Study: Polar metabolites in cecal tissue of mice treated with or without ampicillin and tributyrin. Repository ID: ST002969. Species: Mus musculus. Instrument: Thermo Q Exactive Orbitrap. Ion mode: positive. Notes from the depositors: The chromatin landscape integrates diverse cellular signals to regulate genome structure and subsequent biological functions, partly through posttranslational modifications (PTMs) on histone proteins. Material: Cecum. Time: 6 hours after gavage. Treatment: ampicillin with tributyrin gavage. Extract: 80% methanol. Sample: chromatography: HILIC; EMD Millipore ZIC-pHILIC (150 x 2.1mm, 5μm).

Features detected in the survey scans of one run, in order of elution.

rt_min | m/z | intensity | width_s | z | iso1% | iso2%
1.81 | 194.085 | 2.3e5 | 17 | 1 | 6 | -
1.84 | 749.507 | 2.1e5 | 6 | - | - | -
1.87 | 475.297 | 5.4e5 | 13 | 1 | 32 | -
1.87 | 655.314 | 3.0e5 | 6 | - | - | -
1.87 | 793.553 | 2.2e5 | 6 | - | - | -
1.87 | 777.543 | 2.1e5 | 7 | 1 | 68 | -
1.87 | 780.555 | 1.7e5 | 7 | - | - | -
1.87 | 737.547 | 1.6e5 | 11 | 1 | 48 | -
1.87 | 607.509 | 1.3e5 | 7 | - | - | -
1.87 | 654.552 | 1.3e5 | 7 | - | - | -
1.87 | 491.292 | 1.3e5 | 9 | - | - | -
1.87 | 695.504 | 8.5e4 | 6 | - | - | -
1.87 | 807.495 | 8.4e4 | 9 | - | - | -
1.90 | 447.287 | 8.5e5 | 20 | 1 | 30 | -
1.90 | 753.541 | 8.3e5 | 13 | 1 | 49 | 13
1.90 | 862.557 | 7.2e5 | 13 | 1 | 46 | -
1.90 | 469.271 | 5.9e5 | 11 | 1 | 29 | -
1.90 | 727.525 | 5.8e5 | 16 | 1 | 50 | -
1.90 | 597.487 | 5.2e5 | 18 | - | - | -
1.90 | 445.271 | 5.1e5 | 18 | 1 | 20 | -
1.90 | 843.515 | 4.7e5 | 15 | 1 | 54 | -
1.90 | 795.517 | 4.4e5 | 13 | 1 | 48 | -
1.90 | 492.323 | 4.4e5 | 13 | 1 | 32 | -
1.90 | 825.506 | 4.1e5 | 13 | 1 | 58 | -
1.90 | 834.529 | 4.1e5 | 15 | 1 | 60 | -
1.90 | 783.495 | 3.7e5 | 15 | 1 | 49 | -
1.90 | 752.528 | 3.3e5 | 9 | - | - | -
1.90 | 652.537 | 3.2e5 | 7 | - | - | -
1.90 | 858.527 | 3.1e5 | 13 | 1 | 70 | -
1.90 | 827.522 | 2.6e5 | 13 | 1 | 51 | -
1.90 | 723.494 | 2.4e5 | 13 | 1 | 55 | -
1.90 | 728.558 | 2.3e5 | 9 | - | - | -
1.90 | 793.501 | 2.2e5 | 11 | - | - | -
1.90 | 687.532 | 2.2e5 | 9 | - | - | -
1.90 | 731.553 | 2.2e5 | 15 | - | - | -
1.90 | 675.495 | 2.1e5 | 13 | - | - | -
1.90 | 704.558 | 2.0e5 | 7 | - | - | -
1.90 | 786.517 | 1.9e5 | 11 | 1 | 62 | -
1.90 | 467.255 | 1.9e5 | 11 | - | - | -
1.90 | 730.574 | 1.8e5 | 11 | - | - | -
1.90 | 799.602 | 1.7e5 | 11 | - | - | -
1.90 | 733.558 | 1.6e5 | 11 | - | - | -
1.90 | 711.531 | 1.6e5 | 9 | - | - | -
1.90 | 755.521 | 1.6e5 | 7 | - | - | -
1.90 | 521.266 | 1.5e5 | 7 | - | - | -
1.90 | 672.343 | 1.5e5 | 7 | - | - | -
1.90 | 702.542 | 1.5e5 | 11 | - | - | -
1.90 | 526.293 | 1.4e5 | 11 | - | - | -
1.90 | 590.522 | 1.3e5 | 11 | - | - | -
1.90 | 647.503 | 1.3e5 | 9 | - | - | -
1.90 | 493.271 | 1.2e5 | 11 | - | - | -
1.90 | 689.547 | 1.2e5 | 9 | - | - | -
1.90 | 709.516 | 1.2e5 | 9 | - | - | -
1.90 | 753.505 | 1.2e5 | 11 | - | - | -
1.90 | 548.475 | 1.1e5 | 7 | - | - | -
1.90 | 756.589 | 1.0e5 | 6 | - | - | -
1.90 | 713.547 | 1.0e5 | 9 | - | - | -
1.90 | 852.639 | 1.0e5 | 7 | - | - | -
1.90 | 691.510 | 1.0e5 | 7 | - | - | -
1.90 | 780.519 | 1.0e5 | 9 | - | - | -
1.90 | 757.533 | 9.8e4 | 7 | - | - | -
1.90 | 809.581 | 9.7e4 | 7 | - | - | -
1.90 | 739.562 | 9.6e4 | 11 | 1 | 45 | -
1.90 | 584.512 | 9.1e4 | 6 | - | - | -
1.90 | 685.516 | 9.1e4 | 7 | - | - | -
1.90 | 614.558 | 8.5e4 | 7 | - | - | -
1.90 | 666.506 | 8.5e4 | 7 | - | - | -
1.90 | 823.601 | 7.8e4 | 7 | - | - | -
1.90 | 808.584 | 7.7e4 | 7 | - | - | -
1.90 | 465.298 | 7.4e4 | 7 | - | - | -
1.90 | 587.503 | 7.3e4 | 7 | - | - | -
1.90 | 487.282 | 7.1e4 | 9 | - | - | -
1.93 | 86.060 | 4.7e5 | 14 | 1 | 4 | -
1.93 | 361.274 | 4.4e5 | 15 | 1 | 27 | -
1.93 | 387.289 | 3.6e5 | 13 | 1 | 29 | -
1.93 | 311.258 | 1.9e5 | 16 | 1 | 20 | -
1.93 | 363.289 | 1.8e5 | 15 | 1 | 27 | -
1.93 | 359.258 | 1.6e5 | 13 | 1 | 24 | -
1.93 | 335.258 | 1.2e5 | 16 | 1 | 21 | -
1.93 | 389.305 | 1.0e5 | 13 | 1 | 26 | -
1.93 | 369.351 | 6.8e4 | 13 | 1 | 39 | -
1.93 | 812.542 | 8.0e5 | 15 | 1 | 49 | -
1.93 | 788.543 | 7.9e5 | 15 | 1 | 42 | -
1.93 | 810.527 | 5.0e5 | 13 | 1 | 48 | -
1.93 | 773.532 | 4.9e5 | 18 | - | - | -
1.93 | 563.503 | 3.8e5 | 16 | - | - | -
1.93 | 814.556 | 3.4e5 | 15 | 1 | 56 | -
1.93 | 845.531 | 2.9e5 | 11 | 1 | 53 | -
1.93 | 777.506 | 2.8e5 | 13 | 1 | 56 | -
1.93 | 561.524 | 2.8e5 | 11 | - | - | -
1.93 | 797.529 | 2.0e5 | 13 | - | - | -
1.93 | 813.580 | 1.9e5 | 13 | - | - | -
1.93 | 772.521 | 1.9e5 | 9 | - | - | -
1.93 | 563.539 | 1.9e5 | 13 | - | - | -
1.93 | 841.500 | 1.9e5 | 11 | - | - | -
1.93 | 817.500 | 1.8e5 | 11 | 1 | 50 | -
1.93 | 585.525 | 1.8e5 | 13 | - | - | -
1.93 | 799.491 | 1.7e5 | 9 | - | - | -
1.93 | 589.555 | 1.5e5 | 11 | - | - | -
1.93 | 737.511 | 1.4e5 | 9 | - | - | -
1.93 | 799.549 | 1.3e5 | 9 | - | - | -
1.93 | 823.490 | 1.3e5 | 7 | - | - | -
1.93 | 739.526 | 1.2e5 | 7 | - | - | -
1.93 | 850.623 | 1.2e5 | 7 | - | - | -
1.93 | 811.564 | 1.2e5 | 7 | - | - | -
1.93 | 865.500 | 1.1e5 | 11 | - | - | -
1.93 | 707.541 | 9.6e4 | 9 | - | - | -
1.93 | 559.508 | 9.2e4 | 7 | - | - | -
1.93 | 786.564 | 8.9e4 | 7 | - | - | -
1.93 | 544.303 | 8.4e4 | 7 | - | - | -
1.96 | 747.518 | 5.3e5 | 14 | - | - | -
1.96 | 649.520 | 4.5e5 | 16 | - | - | -
1.96 | 785.511 | 3.5e5 | 15 | - | - | -
1.96 | 816.577 | 3.2e5 | 15 | 1 | 43 | -
1.96 | 512.277 | 2.6e5 | 11 | - | - | -
1.96 | 630.553 | 2.4e5 | 13 | - | - | -
1.96 | 775.492 | 1.9e5 | 11 | - | - | -
1.96 | 780.633 | 1.6e5 | 11 | - | - | -
1.96 | 759.494 | 1.1e5 | 9 | - | - | -
1.99 | 119.085 | 8.1e4 | 5 | - | - | -
1.99 | 591.534 | 6.2e5 | 13 | 1 | 42 | -
1.99 | 771.518 | 3.9e5 | 13 | - | - | -
1.99 | 589.518 | 3.4e5 | 15 | - | - | -
1.99 | 830.663 | 3.0e5 | 13 | - | - | -
1.99 | 460.294 | 1.6e5 | 9 | - | - | -
2.02 | 793.611 | 7.6e5 | 9 | - | - | -
2.02 | 684.202 | 7.2e5 | 13 | - | - | -
2.02 | 629.552 | 6.9e5 | 16 | - | - | -
2.02 | 833.241 | 6.2e5 | 11 | 1 | 55 | -
2.02 | 685.203 | 5.2e5 | 12 | - | - | -
2.02 | 827.638 | 4.9e5 | 11 | - | - | -
2.02 | 860.639 | 4.0e5 | 7 | 1 | 67 | -
2.02 | 702.213 | 3.5e5 | 11 | 1 | 55 | -
2.02 | 628.195 | 3.5e5 | 7 | - | - | -
2.02 | 554.176 | 3.2e5 | 9 | - | - | -
2.02 | 682.363 | 3.1e5 | 7 | - | - | -
2.02 | 723.592 | 3.1e5 | 7 | - | - | -
2.02 | 629.478 | 2.8e5 | 7 | - | - | -
2.02 | 867.706 | 2.5e5 | 9 | - | - | -
2.02 | 776.231 | 2.4e5 | 11 | - | - | -
2.02 | 629.194 | 2.3e5 | 7 | - | - | -
2.02 | 850.250 | 1.9e5 | 7 | - | - | -
2.05 | 149.023 | 3.8e5 | 9 | 1 | 13 | -
2.05 | 277.180 | 2.7e5 | 13 | 1 | 22 | -
2.05 | 197.081 | 2.5e5 | 12 | - | - | -
2.05 | 259.169 | 1.7e5 | 11 | - | - | -
2.05 | 135.080 | 1.6e5 | 7 | - | - | -
2.05 | 371.316 | 1.1e5 | 12 | 1 | 18 | -
2.05 | 279.159 | 8.8e4 | 16 | - | - | -
2.05 | 279.232 | 8.7e4 | 18 | - | - | -
2.05 | 607.492 | 8.4e5 | 11 | - | - | -
2.05 | 653.441 | 7.8e5 | 11 | - | - | -
2.05 | 678.566 | 7.6e5 | 11 | - | - | -
2.05 | 832.240 | 7.1e5 | 11 | - | - | -
2.05 | 589.482 | 7.1e5 | 11 | 1 | 43 | -
2.05 | 613.482 | 7.0e5 | 9 | 1 | 39 | -
2.05 | 473.399 | 6.9e5 | 9 | 1 | 38 | -
2.05 | 518.493 | 6.8e5 | 7 | - | - | -
2.05 | 679.569 | 6.7e5 | 9 | - | - | -
2.05 | 619.529 | 6.6e5 | 11 | 1 | 36 | -
2.05 | 678.331 | 5.6e5 | 12 | - | - | -
2.05 | 654.567 | 5.2e5 | 11 | 1 | 65 | -
2.05 | 647.460 | 5.1e5 | 11 | - | - | -
2.05 | 641.516 | 4.1e5 | 11 | - | - | -
2.05 | 605.477 | 3.8e5 | 9 | - | - | -
2.05 | 467.373 | 3.8e5 | 12 | - | - | -
2.05 | 660.579 | 3.8e5 | 9 | - | - | -
2.05 | 652.498 | 3.7e5 | 11 | - | - | -
2.05 | 708.613 | 3.6e5 | 11 | - | - | -
2.05 | 593.514 | 3.6e5 | 9 | - | - | -
2.05 | 546.524 | 3.5e5 | 7 | - | - | -
2.05 | 648.520 | 3.4e5 | 9 | - | - | -
2.05 | 565.389 | 3.3e5 | 11 | - | - | -
2.05 | 493.389 | 3.3e5 | 12 | - | - | -
2.05 | 536.165 | 3.2e5 | 9 | - | - | -
2.05 | 528.426 | 3.1e5 | 7 | - | - | -
2.05 | 547.472 | 3.0e5 | 16 | - | - | -
2.05 | 525.181 | 2.9e5 | 7 | - | - | -
2.05 | 610.184 | 2.6e5 | 9 | - | - | -
2.05 | 447.347 | 2.5e5 | 7 | - | - | -
2.05 | 671.357 | 2.4e5 | 7 | - | - | -
2.05 | 564.296 | 2.4e5 | 7 | - | - | -
2.05 | 583.509 | 2.3e5 | 16 | - | - | -
2.05 | 690.457 | 2.3e5 | 9 | - | - | -
2.05 | 831.667 | 2.3e5 | 9 | - | - | -
2.05 | 526.411 | 2.2e5 | 9 | - | - | -
2.05 | 676.551 | 2.1e5 | 9 | - | - | -
2.05 | 751.623 | 1.9e5 | 11 | - | - | -
2.05 | 565.247 | 1.5e5 | 7 | - | - | -
2.08 | 313.274 | 4.0e5 | 16 | 1 | 17 | -
2.08 | 429.373 | 3.5e5 | 9 | 1 | 25 | -
2.08 | 208.170 | 2.8e5 | 11 | 1 | 9 | -
2.08 | 341.305 | 2.2e5 | 14 | 1 | 18 | -
2.08 | 109.101 | 1.5e5 | 16 | - | - | -
2.08 | 430.389 | 1.4e5 | 12 | 1 | 26 | -
2.08 | 173.132 | 1.4e5 | 12 | - | - | -
2.08 | 81.070 | 1.2e5 | 12 | - | - | -
2.08 | 421.271 | 1.2e5 | 7 | - | - | -
2.08 | 163.148 | 1.2e5 | 11 | - | - | -
2.08 | 385.346 | 1.1e5 | 9 | - | - | -
